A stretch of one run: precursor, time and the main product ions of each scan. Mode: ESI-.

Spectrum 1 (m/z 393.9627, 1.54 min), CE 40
| mz | Rel. Int. |
| ----- | ----- |
| 59.0140 | 94 |
| 174.9923 | 29 |
| 201.0711 | 281 |
| 202.0788 | 999 |
| 203.0867 | 957 |
| 217.0036 | 120 |
| 224.1876 | 30 |
| 234.9049 | 27 |
| 309.0072 | 26 |
| 315.3659 | 26 |

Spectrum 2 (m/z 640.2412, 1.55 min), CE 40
| mz | Rel. Int. |
| ----- | ----- |
| 78.9593 | 138 |
| 94.8963 | 35 |
| 94.9974 | 85 |
| 130.0960 | 33 |
| 201.0721 | 311 |
| 202.0788 | 999 |
| 203.0867 | 857 |
| 344.8774 | 33 |
| 361.3178 | 33 |
| 494.1799 | 37 |
| 581.2189 | 157 |

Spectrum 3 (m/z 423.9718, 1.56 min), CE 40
| mz | Rel. Int. |
| ----- | ----- |
| 143.0203 | 38 |
| 201.0715 | 367 |
| 202.0788 | 993 |
| 203.0867 | 999 |
| 210.9341 | 33 |

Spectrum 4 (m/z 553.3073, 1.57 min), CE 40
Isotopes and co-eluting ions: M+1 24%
| mz | Rel. Int. |
| ----- | ----- |
| 62.9722 | 37 |
| 71.0985 | 37 |
| 201.0718 | 322 |
| 202.0573 | 25 |
| 202.0788 | 957 |
| 203.0872 | 999 |
| 205.9960 | 32 |
| 219.2132 | 34 |

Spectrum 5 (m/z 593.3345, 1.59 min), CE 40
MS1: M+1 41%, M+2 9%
| mz | Rel. Int. |
| ----- | ----- |
| 124.0774 | 65 |
| 134.0971 | 49 |
| 144.0319 | 29 |
| 172.9130 | 33 |
| 176.0426 | 29 |
| 201.0715 | 322 |
| 202.0788 | 999 |
| 202.1030 | 43 |
| 203.0867 | 842 |
| 257.1673 | 52 |
| 259.1831 | 51 |
| 431.0762 | 31 |
| 593.3331 | 82 |

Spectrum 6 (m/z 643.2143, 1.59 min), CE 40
| mz | Rel. Int. |
| ----- | ----- |
| 78.9594 | 121 |
| 201.0715 | 266 |
| 202.0566 | 21 |
| 202.0788 | 992 |
| 203.0867 | 999 |
| 205.8996 | 33 |
| 240.2319 | 35 |
| 581.2194 | 71 |

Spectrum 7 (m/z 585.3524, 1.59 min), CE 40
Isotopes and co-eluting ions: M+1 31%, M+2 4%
| mz | Rel. Int. |
| ----- | ----- |
| 61.9884 | 340 |
| 94.9711 | 35 |
| 123.9762 | 32 |
| 164.9329 | 38 |
| 201.0715 | 357 |
| 202.0788 | 999 |
| 203.0870 | 995 |
| 205.7820 | 35 |

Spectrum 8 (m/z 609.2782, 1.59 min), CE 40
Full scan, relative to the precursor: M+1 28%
| mz | Rel. Int. |
| ----- | ----- |
| 59.9806 | 31 |
| 78.9593 | 58 |
| 116.1302 | 29 |
| 152.9961 | 145 |
| 201.0720 | 294 |
| 202.0542 | 30 |
| 202.0788 | 999 |
| 203.0870 | 834 |
| 333.8409 | 32 |
| 362.8741 | 34 |
| 476.9689 | 35 |

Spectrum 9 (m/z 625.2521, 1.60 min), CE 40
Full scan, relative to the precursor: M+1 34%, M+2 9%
| mz | Rel. Int. |
| ----- | ----- |
| 61.9890 | 31 |
| 78.9593 | 52 |
| 107.0798 | 31 |
| 144.9267 | 28 |
| 152.9958 | 62 |
| 201.0714 | 360 |
| 202.0788 | 999 |
| 203.0868 | 905 |
| 218.1117 | 28 |
| 437.2680 | 51 |
| 478.8138 | 28 |

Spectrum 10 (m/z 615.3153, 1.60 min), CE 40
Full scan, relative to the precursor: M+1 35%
| mz | Rel. Int. |
| ----- | ----- |
| 110.1383 | 33 |
| 135.0909 | 27 |
| 138.0383 | 32 |
| 169.9658 | 33 |
| 201.0718 | 362 |
| 202.0788 | 999 |
| 203.0871 | 995 |
| 211.8965 | 32 |
| 216.2220 | 33 |
| 299.2582 | 43 |
| 615.3151 | 40 |

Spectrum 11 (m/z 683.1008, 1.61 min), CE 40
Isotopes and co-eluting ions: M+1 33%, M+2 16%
| mz | Rel. Int. |
| ----- | ----- |
| 61.9885 | 31 |
| 191.9083 | 26 |
| 201.0716 | 309 |
| 202.0586 | 21 |
| 202.0788 | 999 |
| 203.0870 | 850 |
| 494.0053 | 26 |
| 638.0057 | 29 |

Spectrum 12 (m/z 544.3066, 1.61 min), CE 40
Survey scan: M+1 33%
| mz | Rel. Int. |
| ----- | ----- |
| 64.9233 | 28 |
| 76.9411 | 25 |
| 108.9124 | 27 |
| 201.0721 | 313 |
| 202.0788 | 999 |
| 202.1029 | 35 |
| 203.0870 | 832 |
| 306.0789 | 51 |
| 401.2043 | 33 |

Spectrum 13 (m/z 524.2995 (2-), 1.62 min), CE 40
| mz | Rel. Int. |
| ----- | ----- |
| 53.1904 | 28 |
| 88.5181 | 29 |
| 152.9965 | 89 |
| 201.0719 | 344 |
| 202.0788 | 999 |
| 203.0869 | 808 |
| 225.2057 | 28 |
| 432.4604 | 31 |

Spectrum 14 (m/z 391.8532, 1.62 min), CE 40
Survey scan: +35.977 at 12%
| mz | Rel. Int. |
| ----- | ----- |
| 201.0715 | 301 |
| 202.0539 | 34 |
| 202.0788 | 999 |
| 203.0870 | 819 |
| 301.1039 | 27 |

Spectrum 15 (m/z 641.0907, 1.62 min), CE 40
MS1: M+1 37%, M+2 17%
| mz | Rel. Int. |
| ----- | ----- |
| 135.1327 | 26 |
| 201.0718 | 289 |
| 202.0788 | 999 |
| 203.0870 | 892 |
| 435.1606 | 28 |
| 582.2195 | 54 |

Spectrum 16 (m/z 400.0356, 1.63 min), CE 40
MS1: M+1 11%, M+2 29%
| mz | Rel. Int. |
| ----- | ----- |
| 54.9005 | 30 |
| 119.9059 | 51 |
| 132.0574 | 24 |
| 135.8356 | 30 |
| 145.9092 | 185 |
| 193.8725 | 25 |
| 201.0721 | 293 |
| 202.0545 | 54 |
| 202.0788 | 999 |
| 203.0503 | 35 |
| 203.0870 | 866 |
| 240.7928 | 27 |
| 272.9735 | 119 |
| 389.0363 | 26 |
| 400.0350 | 49 |

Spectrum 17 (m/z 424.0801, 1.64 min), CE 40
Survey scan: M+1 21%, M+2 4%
| mz | Rel. Int. |
| ----- | ----- |
| 86.9388 | 25 |
| 169.9539 | 46 |
| 201.0716 | 269 |
| 202.0788 | 999 |
| 202.1034 | 46 |
| 203.0869 | 758 |
| 297.0171 | 70 |

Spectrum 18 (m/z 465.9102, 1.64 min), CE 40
| mz | Rel. Int. |
| ----- | ----- |
| 59.0140 | 50 |
| 118.0480 | 35 |
| 201.0720 | 322 |
| 202.0568 | 27 |
| 202.0788 | 999 |
| 203.0869 | 938 |

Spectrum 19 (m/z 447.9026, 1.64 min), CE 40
| mz | Rel. Int. |
| ----- | ----- |
| 52.8982 | 28 |
| 66.9941 | 26 |
| 116.1327 | 33 |
| 201.0721 | 297 |
| 202.0788 | 999 |
| 203.0869 | 874 |
| 301.8824 | 32 |
| 345.8704 | 38 |
| 363.8834 | 36 |
| 387.8849 | 27 |

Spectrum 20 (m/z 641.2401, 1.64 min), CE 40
| mz | Rel. Int. |
| ----- | ----- |
| 78.9592 | 77 |
| 94.9974 | 70 |
| 201.0714 | 296 |
| 202.0788 | 999 |
| 202.1031 | 40 |
| 203.0865 | 925 |
| 581.2209 | 114 |

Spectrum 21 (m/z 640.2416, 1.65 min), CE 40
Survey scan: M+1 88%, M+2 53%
| mz | Rel. Int. |
| ----- | ----- |
| 78.9591 | 57 |
| 201.0722 | 303 |
| 202.0788 | 999 |
| 203.0871 | 925 |
| 247.0766 | 30 |
| 277.9134 | 35 |
| 580.2195 | 72 |

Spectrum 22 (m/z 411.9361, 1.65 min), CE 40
| mz | Rel. Int. |
| ----- | ----- |
| 59.0138 | 195 |
| 171.0051 | 40 |
| 201.0712 | 374 |
| 202.0565 | 74 |
| 202.0788 | 999 |
| 203.0872 | 994 |
| 235.9737 | 105 |

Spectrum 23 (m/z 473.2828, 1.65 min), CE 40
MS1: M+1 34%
| mz | Rel. Int. |
| ----- | ----- |
| 152.9962 | 29 |
| 201.0313 | 33 |
| 201.0711 | 332 |
| 202.0788 | 999 |
| 203.0868 | 893 |
| 205.1609 | 41 |
| 473.2826 | 227 |

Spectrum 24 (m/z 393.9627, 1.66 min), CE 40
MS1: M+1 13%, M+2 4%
| mz | Rel. Int. |
| ----- | ----- |
| 59.0137 | 169 |
| 76.9059 | 32 |
| 129.1458 | 31 |
| 174.9932 | 68 |
| 201.0718 | 279 |
| 202.0577 | 32 |
| 202.0788 | 999 |
| 203.0866 | 832 |
| 217.0031 | 196 |
| 248.1720 | 32 |

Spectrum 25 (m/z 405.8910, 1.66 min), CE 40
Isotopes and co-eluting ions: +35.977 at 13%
| mz | Rel. Int. |
| ----- | ----- |
| 80.9653 | 369 |
| 201.0722 | 309 |
| 202.0788 | 999 |
| 203.0872 | 939 |

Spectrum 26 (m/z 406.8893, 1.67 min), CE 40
| mz | Rel. Int. |
| ----- | ----- |
| 80.9650 | 71 |
| 139.9554 | 28 |
| 201.0712 | 352 |
| 202.0788 | 999 |
| 203.0867 | 893 |
| 348.2193 | 35 |

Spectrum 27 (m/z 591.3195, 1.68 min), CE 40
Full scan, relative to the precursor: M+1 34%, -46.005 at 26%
| mz | Rel. Int. |
| ----- | ----- |
| 70.9063 | 32 |
| 72.0872 | 35 |
| 87.0503 | 34 |
| 124.0771 | 64 |
| 168.8985 | 33 |
| 201.0722 | 328 |
| 202.0541 | 46 |
| 202.0788 | 999 |
| 203.0869 | 945 |
| 218.8879 | 34 |
| 346.0516 | 36 |

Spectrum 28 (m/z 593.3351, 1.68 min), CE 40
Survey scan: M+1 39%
| mz | Rel. Int. |
| ----- | ----- |
| 80.0810 | 30 |
| 124.0775 | 38 |
| 134.0977 | 32 |
| 201.0719 | 227 |
| 202.0788 | 999 |
| 202.1029 | 45 |
| 203.0867 | 933 |
| 216.9281 | 36 |
| 257.1660 | 42 |
| 259.1802 | 39 |
| 593.3334 | 48 |

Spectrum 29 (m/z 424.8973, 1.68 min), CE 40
| mz | Rel. Int. |
| ----- | ----- |
| 96.9602 | 44 |
| 164.2091 | 35 |
| 201.0719 | 339 |
| 202.0788 | 999 |
| 203.0864 | 966 |
| 261.9641 | 37 |

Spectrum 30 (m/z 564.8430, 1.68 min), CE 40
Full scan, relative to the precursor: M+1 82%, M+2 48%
| mz | Rel. Int. |
| ----- | ----- |
| 127.1351 | 32 |
| 201.0714 | 327 |
| 202.0788 | 999 |
| 203.0866 | 961 |
| 273.0440 | 37 |
| 313.1566 | 32 |

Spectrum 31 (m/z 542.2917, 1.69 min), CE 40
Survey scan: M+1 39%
| mz | Rel. Int. |
| ----- | ----- |
| 201.0714 | 266 |
| 202.0788 | 999 |
| 203.0870 | 934 |
| 542.2901 | 157 |

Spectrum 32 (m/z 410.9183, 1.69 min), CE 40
| mz | Rel. Int. |
| ----- | ----- |
| 59.0139 | 63 |
| 137.0669 | 30 |
| 145.0938 | 26 |
| 145.9422 | 37 |
| 151.8060 | 25 |
| 201.0715 | 331 |
| 202.0788 | 999 |
| 203.0868 | 928 |

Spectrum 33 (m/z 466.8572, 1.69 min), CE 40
| mz | Rel. Int. |
| ----- | ----- |
| 110.0249 | 26 |
| 201.0713 | 328 |
| 202.0541 | 43 |
| 202.0788 | 999 |
| 203.0871 | 934 |
| 354.9123 | 35 |
| 387.9783 | 29 |
| 431.1601 | 29 |

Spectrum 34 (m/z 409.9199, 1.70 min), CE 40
| mz | Rel. Int. |
| ----- | ----- |
| 53.0212 | 30 |
| 72.9934 | 28 |
| 149.8485 | 30 |
| 201.0714 | 313 |
| 202.0788 | 999 |
| 203.0869 | 919 |

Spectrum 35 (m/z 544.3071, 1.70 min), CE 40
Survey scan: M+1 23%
| mz | Rel. Int. |
| ----- | ----- |
| 59.0140 | 30 |
| 199.9684 | 30 |
| 201.0719 | 309 |
| 202.0788 | 999 |
| 203.0868 | 852 |
| 205.1351 | 27 |

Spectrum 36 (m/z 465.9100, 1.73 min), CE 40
| mz | Rel. Int. |
| ----- | ----- |
| 98.0388 | 27 |
| 145.9434 | 29 |
| 201.0717 | 279 |
| 202.0788 | 999 |
| 203.0867 | 830 |

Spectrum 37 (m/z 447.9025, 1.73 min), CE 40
| mz | Rel. Int. |
| ----- | ----- |
| 166.9307 | 23 |
| 201.0248 | 32 |
| 201.0712 | 350 |
| 202.0788 | 999 |
| 202.1033 | 34 |
| 203.0868 | 878 |
| 229.9296 | 26 |
| 363.8793 | 33 |

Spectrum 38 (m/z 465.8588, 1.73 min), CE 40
| mz | Rel. Int. |
| ----- | ----- |
| 80.9894 | 21 |
| 105.8625 | 22 |
| 123.0342 | 22 |
| 201.0718 | 283 |
| 202.0788 | 999 |
| 202.9767 | 24 |
| 203.0867 | 894 |

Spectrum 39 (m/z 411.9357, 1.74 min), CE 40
| mz | Rel. Int. |
| ----- | ----- |
| 59.0139 | 206 |
| 140.9712 | 22 |
| 201.0710 | 355 |
| 202.0788 | 999 |
| 203.0866 | 952 |
| 235.9752 | 82 |

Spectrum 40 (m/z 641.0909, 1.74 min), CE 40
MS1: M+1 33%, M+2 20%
| mz | Rel. Int. |
| ----- | ----- |
| 162.8959 | 22 |
| 201.0232 | 25 |
| 201.0715 | 349 |
| 202.0788 | 999 |
| 203.0517 | 30 |
| 203.0870 | 984 |
| 334.1653 | 24 |
| 414.2286 | 22 |
| 528.5214 | 24 |
| 538.8852 | 23 |
| 582.2106 | 23 |

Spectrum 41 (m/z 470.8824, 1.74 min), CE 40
| mz | Rel. Int. |
| ----- | ----- |
| 201.0711 | 312 |
| 202.0788 | 999 |
| 203.0500 | 27 |
| 203.0867 | 862 |
| 277.2550 | 21 |
| 346.8708 | 29 |

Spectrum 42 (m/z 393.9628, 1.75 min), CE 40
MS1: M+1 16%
| mz | Rel. Int. |
| ----- | ----- |
| 59.0139 | 208 |
| 159.8112 | 21 |
| 174.9935 | 77 |
| 201.0713 | 311 |
| 202.0788 | 999 |
| 203.0870 | 885 |
| 217.0036 | 235 |
| 326.8120 | 23 |

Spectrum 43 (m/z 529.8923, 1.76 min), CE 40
| mz | Rel. Int. |
| ----- | ----- |
| 129.8448 | 21 |
| 165.9889 | 21 |
| 201.0245 | 23 |
| 201.0714 | 370 |
| 202.0540 | 22 |
| 202.0788 | 999 |
| 202.1028 | 33 |
| 203.0867 | 982 |
| 334.3475 | 21 |
| 486.1911 | 21 |
| 488.8783 | 27 |

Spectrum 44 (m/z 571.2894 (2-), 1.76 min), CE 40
| mz | Rel. Int. |
| ----- | ----- |
| 50.8037 | 22 |
| 93.5728 | 21 |
| 127.5176 | 26 |
| 133.4492 | 20 |
| 152.9963 | 35 |
| 192.3335 | 20 |
| 201.0711 | 301 |
| 202.0277 | 27 |
| 202.0788 | 946 |
| 202.1034 | 33 |
| 203.0866 | 999 |
| 219.0826 | 27 |
| 241.0131 | 22 |
| 255.2322 | 29 |
| 487.7885 | 22 |
| 571.2875 | 41 |
| 750.8082 | 23 |
| 1020.6807 | 25 |

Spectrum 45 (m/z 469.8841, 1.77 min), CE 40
| mz | Rel. Int. |
| ----- | ----- |
| 77.9912 | 20 |
| 85.9830 | 22 |
| 96.9604 | 21 |
| 201.0720 | 293 |
| 202.0788 | 999 |
| 203.0869 | 904 |
| 345.8689 | 25 |

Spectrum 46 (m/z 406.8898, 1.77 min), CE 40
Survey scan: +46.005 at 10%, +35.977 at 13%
| mz | Rel. Int. |
| ----- | ----- |
| 80.9654 | 73 |
| 201.0714 | 341 |
| 202.0537 | 29 |
| 202.0788 | 999 |
| 203.0304 | 26 |
| 203.0871 | 967 |
| 285.2775 | 21 |

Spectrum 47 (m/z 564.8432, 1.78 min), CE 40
| mz | Rel. Int. |
| ----- | ----- |
| 54.9220 | 25 |
| 79.9103 | 27 |
| 197.1670 | 25 |
| 199.9756 | 24 |
| 201.0718 | 298 |
| 202.0788 | 999 |
| 203.0526 | 26 |
| 203.0868 | 864 |
| 357.9786 | 35 |
| 462.3546 | 28 |

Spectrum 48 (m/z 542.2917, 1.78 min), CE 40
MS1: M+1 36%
| mz | Rel. Int. |
| ----- | ----- |
| 201.0722 | 308 |
| 202.0788 | 999 |
| 203.0867 | 842 |
| 448.3034 | 27 |
| 542.2921 | 142 |

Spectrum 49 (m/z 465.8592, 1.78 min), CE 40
| mz | Rel. Int. |
| ----- | ----- |
| 63.9386 | 27 |
| 152.9732 | 33 |
| 171.9341 | 24 |
| 186.0119 | 31 |
| 201.0267 | 29 |
| 201.0712 | 320 |
| 202.0788 | 999 |
| 202.1034 | 43 |
| 203.0870 | 935 |
| 264.0069 | 29 |
| 382.8358 | 46 |
| 389.3688 | 30 |

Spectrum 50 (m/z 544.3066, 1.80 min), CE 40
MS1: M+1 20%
| mz | Rel. Int. |
| ----- | ----- |
| 201.0715 | 297 |
| 202.0788 | 999 |
| 203.0870 | 829 |
| 473.8026 | 30 |

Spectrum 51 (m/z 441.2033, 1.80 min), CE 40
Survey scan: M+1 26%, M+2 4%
| mz | Rel. Int. |
| ----- | ----- |
| 196.1148 | 22 |
| 197.0882 | 17 |
| 198.1995 | 19 |
| 201.0716 | 234 |
| 202.0788 | 660 |
| 202.9757 | 21 |
| 203.0868 | 664 |
| 229.2533 | 19 |
| 231.0755 | 18 |
| 254.1543 | 98 |
| 294.1497 | 65 |
| 333.1730 | 29 |
| 348.1965 | 37 |
| 384.1328 | 30 |
| 441.2025 | 999 |

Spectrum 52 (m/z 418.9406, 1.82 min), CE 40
| mz | Rel. Int. |
| ----- | ----- |
| 80.9653 | 88 |
| 136.0076 | 330 |
| 163.0184 | 274 |
| 167.9589 | 20 |
| 201.0266 | 24 |
| 201.0715 | 298 |
| 202.0583 | 30 |
| 202.0788 | 999 |
| 202.1034 | 32 |
| 203.0868 | 977 |
| 254.9150 | 63 |
| 301.3438 | 21 |
| 355.9559 | 41 |

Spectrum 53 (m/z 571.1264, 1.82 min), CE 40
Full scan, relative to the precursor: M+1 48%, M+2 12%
| mz | Rel. Int. |
| ----- | ----- |
| 64.0509 | 23 |
| 136.0075 | 133 |
| 163.0179 | 53 |
| 201.0716 | 410 |
| 202.0788 | 999 |
| 203.0870 | 967 |
| 217.0035 | 28 |
| 301.2295 | 21 |

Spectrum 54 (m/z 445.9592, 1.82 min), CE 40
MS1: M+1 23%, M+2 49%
| mz | Rel. Int. |
| ----- | ----- |
| 61.9885 | 68 |
| 80.9654 | 30 |
| 136.0075 | 213 |
| 163.0183 | 139 |
| 201.0716 | 321 |
| 202.0542 | 27 |
| 202.0788 | 999 |
| 203.0869 | 941 |
| 203.1227 | 23 |
| 281.9344 | 53 |
| 355.9539 | 84 |

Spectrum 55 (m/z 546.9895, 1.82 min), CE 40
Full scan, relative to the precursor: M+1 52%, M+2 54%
| mz | Rel. Int. |
| ----- | ----- |
| 80.9654 | 59 |
| 136.0074 | 379 |
| 163.0181 | 217 |
| 201.0718 | 321 |
| 202.0541 | 31 |
| 202.0788 | 999 |
| 203.0512 | 27 |
| 203.0869 | 874 |
| 355.9557 | 55 |

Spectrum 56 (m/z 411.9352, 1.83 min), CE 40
| mz | Rel. Int. |
| ----- | ----- |
| 59.0138 | 112 |
| 201.0715 | 299 |
| 202.0788 | 999 |
| 202.1033 | 35 |
| 203.0518 | 28 |
| 203.0869 | 962 |
| 235.9742 | 48 |
| 248.0586 | 21 |

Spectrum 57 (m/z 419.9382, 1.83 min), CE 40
| mz | Rel. Int. |
| ----- | ----- |
| 80.9654 | 43 |
| 136.0077 | 169 |
| 163.0183 | 97 |
| 165.0136 | 21 |
| 201.0715 | 290 |
| 202.0788 | 999 |
| 203.0871 | 929 |
| 213.2505 | 22 |
| 257.9094 | 96 |
| 269.3170 | 22 |
| 284.9227 | 26 |
| 415.1450 | 23 |

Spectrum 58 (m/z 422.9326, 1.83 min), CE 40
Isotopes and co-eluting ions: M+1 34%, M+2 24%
| mz | Rel. Int. |
| ----- | ----- |
| 136.0074 | 61 |
| 151.0263 | 33 |
| 163.0178 | 36 |
| 201.0714 | 333 |
| 202.0788 | 999 |
| 202.1034 | 38 |
| 203.0866 | 990 |
| 224.9440 | 27 |
| 337.9381 | 21 |

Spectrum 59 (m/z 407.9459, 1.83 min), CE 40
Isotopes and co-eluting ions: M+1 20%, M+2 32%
| mz | Rel. Int. |
| ----- | ----- |
| 80.9653 | 31 |
| 136.0075 | 96 |
| 136.9083 | 28 |
| 151.0267 | 27 |
| 154.1827 | 21 |
| 173.8604 | 42 |
| 201.0716 | 296 |
| 202.0543 | 27 |
| 202.0788 | 999 |
| 203.0517 | 25 |
| 203.0868 | 973 |
| 255.9129 | 197 |

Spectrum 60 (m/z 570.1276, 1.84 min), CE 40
| mz | Rel. Int. |
| ----- | ----- |
| 85.0495 | 21 |
| 121.0117 | 21 |
| 136.0080 | 26 |
| 163.0193 | 30 |
| 201.0717 | 344 |
| 202.0585 | 25 |
| 202.0788 | 999 |
| 203.0868 | 948 |
| 219.0832 | 25 |
| 372.3284 | 22 |
| 396.6919 | 22 |

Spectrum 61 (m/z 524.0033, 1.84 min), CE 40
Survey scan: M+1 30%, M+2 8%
| mz | Rel. Int. |
| ----- | ----- |
| 78.9591 | 114 |
| 108.0205 | 35 |
| 133.0157 | 54 |
| 151.0262 | 325 |
| 152.9958 | 190 |
| 201.0713 | 297 |
| 202.0277 | 28 |
| 202.0535 | 30 |
| 202.0788 | 999 |
| 202.1035 | 42 |
| 203.0866 | 953 |
| 225.9554 | 58 |
| 243.9657 | 66 |
| 315.9329 | 29 |
| 344.9585 | 135 |
| 362.9683 | 89 |
| 371.9702 | 85 |
| 437.2682 | 112 |

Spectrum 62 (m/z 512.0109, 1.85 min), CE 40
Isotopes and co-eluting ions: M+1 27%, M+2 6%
| mz | Rel. Int. |
| ----- | ----- |
| 63.9358 | 20 |
| 108.0208 | 26 |
| 133.0158 | 257 |
| 151.0263 | 121 |
| 152.9380 | 22 |
| 186.0398 | 22 |
| 201.0296 | 23 |
| 201.0716 | 270 |
| 202.0788 | 999 |
| 203.0868 | 868 |
| 225.9555 | 60 |
| 234.9547 | 109 |
| 250.9501 | 217 |
| 268.9586 | 23 |
| 316.9705 | 121 |
| 341.9667 | 37 |
| 359.9778 | 730 |
| 377.9891 | 93 |

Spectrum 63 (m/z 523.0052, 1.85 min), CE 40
| mz | Rel. Int. |
| ----- | ----- |
| 133.0160 | 24 |
| 151.0264 | 89 |
| 201.0266 | 26 |
| 201.0715 | 287 |
| 202.0788 | 999 |
| 202.1034 | 33 |
| 203.0868 | 997 |
| 224.9564 | 42 |
| 343.9583 | 102 |
| 344.9663 | 20 |
| 353.2102 | 23 |

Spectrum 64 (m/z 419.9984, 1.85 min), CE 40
| mz | Rel. Int. |
| ----- | ----- |
| 77.0642 | 22 |
| 80.9654 | 54 |
| 108.0207 | 69 |
| 133.0163 | 65 |
| 151.0261 | 328 |
| 152.0298 | 80 |
| 201.0717 | 399 |
| 202.0538 | 31 |
| 202.0788 | 999 |
| 203.0527 | 25 |
| 203.0870 | 913 |
| 223.9754 | 28 |
| 224.9741 | 92 |
| 251.9483 | 35 |
| 267.9648 | 34 |
| 268.9651 | 98 |
| 360.9788 | 150 |
| 414.7877 | 21 |

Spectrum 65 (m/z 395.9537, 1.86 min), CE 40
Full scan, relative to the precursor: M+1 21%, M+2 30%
| mz | Rel. Int. |
| ----- | ----- |
| 133.0158 | 166 |
| 151.0256 | 38 |
| 164.0071 | 23 |
| 201.0715 | 341 |
| 202.0284 | 23 |
| 202.0566 | 23 |
| 202.0788 | 972 |
| 202.1033 | 29 |
| 203.0869 | 999 |
| 243.9207 | 291 |
| 261.9308 | 29 |
| 351.1965 | 22 |

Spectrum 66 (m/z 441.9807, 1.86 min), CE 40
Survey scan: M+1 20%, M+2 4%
| mz | Rel. Int. |
| ----- | ----- |
| 133.0155 | 88 |
| 201.0305 | 22 |
| 201.0717 | 369 |
| 202.0541 | 44 |
| 202.0788 | 988 |
| 203.0531 | 27 |
| 203.0870 | 999 |
| 223.9760 | 55 |
| 234.9553 | 30 |
| 250.9504 | 56 |
| 267.9659 | 30 |
| 316.9731 | 24 |
| 381.9605 | 51 |
| 399.9687 | 95 |

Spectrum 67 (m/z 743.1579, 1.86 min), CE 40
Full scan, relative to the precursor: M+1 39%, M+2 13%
| mz | Rel. Int. |
| ----- | ----- |
| 151.0266 | 72 |
| 201.0300 | 25 |
| 201.0717 | 273 |
| 202.0788 | 937 |
| 202.1031 | 33 |
| 203.0870 | 999 |
| 359.9826 | 49 |
| 512.0140 | 24 |
| 541.3110 | 21 |
| 658.5254 | 22 |

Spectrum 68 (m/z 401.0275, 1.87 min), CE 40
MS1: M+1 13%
| mz | Rel. Int. |
| ----- | ----- |
| 108.0206 | 22 |
| 151.0263 | 277 |
| 201.0258 | 33 |
| 201.0713 | 364 |
| 202.0537 | 31 |
| 202.0788 | 999 |
| 202.1033 | 39 |
| 203.0871 | 861 |
| 388.3834 | 20 |

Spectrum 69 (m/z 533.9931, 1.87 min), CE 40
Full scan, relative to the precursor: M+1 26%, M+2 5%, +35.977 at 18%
| mz | Rel. Int. |
| ----- | ----- |
| 133.0161 | 42 |
| 151.0267 | 28 |
| 201.0717 | 326 |
| 202.0541 | 35 |
| 202.0788 | 999 |
| 202.1038 | 32 |
| 203.0516 | 23 |
| 203.0867 | 924 |

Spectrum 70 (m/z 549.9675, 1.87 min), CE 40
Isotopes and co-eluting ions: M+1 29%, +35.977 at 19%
| mz | Rel. Int. |
| ----- | ----- |
| 133.0164 | 35 |
| 201.0715 | 290 |
| 202.0788 | 999 |
| 203.0869 | 844 |
| 250.9520 | 21 |
| 359.9784 | 38 |

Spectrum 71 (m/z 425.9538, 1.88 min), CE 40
| mz | Rel. Int. |
| ----- | ----- |
| 133.0156 | 45 |
| 184.2355 | 21 |
| 201.0268 | 38 |
| 201.0714 | 404 |
| 202.0287 | 21 |
| 202.0534 | 32 |
| 202.0788 | 999 |
| 202.1035 | 31 |
| 203.0516 | 30 |
| 203.0866 | 982 |
| 223.9754 | 82 |
| 267.9656 | 63 |

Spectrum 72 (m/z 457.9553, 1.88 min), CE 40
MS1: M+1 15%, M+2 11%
| mz | Rel. Int. |
| ----- | ----- |
| 133.0166 | 38 |
| 201.0718 | 277 |
| 202.0540 | 33 |
| 202.0788 | 999 |
| 202.1032 | 30 |
| 203.0870 | 943 |
| 219.0825 | 22 |
| 257.2540 | 21 |
| 320.1433 | 21 |
| 415.9467 | 24 |

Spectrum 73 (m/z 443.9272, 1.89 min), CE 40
| mz | Rel. Int. |
| ----- | ----- |
| 201.0255 | 21 |
| 201.0718 | 284 |
| 202.0584 | 25 |
| 202.0788 | 999 |
| 202.1034 | 25 |
| 203.0867 | 880 |

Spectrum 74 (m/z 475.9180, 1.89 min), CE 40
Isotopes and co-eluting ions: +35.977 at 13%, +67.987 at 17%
| mz | Rel. Int. |
| ----- | ----- |
| 201.0246 | 27 |
| 201.0714 | 320 |
| 202.0788 | 999 |
| 203.0865 | 926 |

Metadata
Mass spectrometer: Thermo Orbitrap Exploris 120
Run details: run type: pooled QC; chromatography: HILIC; Premier ZHILIC column (2.1 × 100 mm, 1.7 μm); material: Colon
Data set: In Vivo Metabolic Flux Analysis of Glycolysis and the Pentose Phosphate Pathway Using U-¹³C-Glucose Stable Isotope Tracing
